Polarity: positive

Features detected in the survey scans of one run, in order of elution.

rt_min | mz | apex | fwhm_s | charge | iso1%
9.05 | 186.959 | 5.9e1 | 13 | - | -
9.06 | 182.978 | 3.8e1 | 5 | - | -
9.07 | 140.992 | 1.7e1 | 7 | - | -
9.08 | 241.883 | 2.7e1 | 3 | - | -
9.10 | 265.110 | 1.7e1 | 4 | - | -
9.11 | 795.323 | 5.0e1 | 4 | - | -
9.11 | 321.038 | 3.5e1 | 5 | - | -
9.12 | 281.104 | 6.4e1 | 5 | - | -
9.12 | 102.088 | 2.1e1 | 5 | - | -
9.12 | 263.094 | 1.8e1 | 4 | - | -
9.12 | 829.269 | 1.7e1 | 4 | - | -
9.12 | 487.092 | 5.9e1 | 3 | - | -
9.12 | 425.132 | 5.6e1 | 4 | - | -
9.12 | 369.168 | 5.1e1 | 3 | 1 | 28
9.12 | 488.266 | 3.8e1 | 5 | - | -
9.12 | 796.337 | 3.0e1 | 5 | - | -
9.12 | 119.051 | 1.9e1 | 5 | - | -
9.12 | 488.106 | 1.7e1 | 4 | - | -
9.13 | 489.108 | 4.6e1 | 4 | - | -
9.13 | 235.008 | 2.7e1 | 5 | - | -
9.13 | 117.958 | 1.8e1 | 11 | - | -
9.14 | 102.092 | 2.5e1 | 12 | - | -
9.14 | 335.253 | 2.0e1 | 3 | - | -
9.15 | 111.522 | 2.0e1 | 5 | - | -
9.17 | 288.289 | 8.0e1 | 3 | - | -
9.17 | 169.978 | 2.6e1 | 4 | - | -
9.17 | 391.281 | 2.5e1 | 4 | - | -
9.17 | 111.518 | 1.8e1 | 4 | - | -
9.17 | 140.993 | 1.6e1 | 5 | - | -
9.18 | 111.980 | 2.1e1 | 5 | - | -
9.19 | 154.996 | 4.0e1 | 8 | - | -
9.19 | 201.009 | 2.4e1 | 3 | - | -
9.21 | 139.987 | 4.2e1 | 15 | - | -
9.23 | 112.960 | 1.9e1 | 7 | - | -
9.23 | 112.517 | 1.6e1 | 14 | - | -
9.23 | 142.963 | 1.6e1 | 4 | - | -
9.25 | 128.952 | 7.1e1 | 35 | - | -
9.26 | 387.179 | 7.1e1 | 4 | - | -
9.27 | 241.888 | 3.0e1 | 7 | - | -
9.28 | 186.961 | 6.3e1 | 3 | - | -
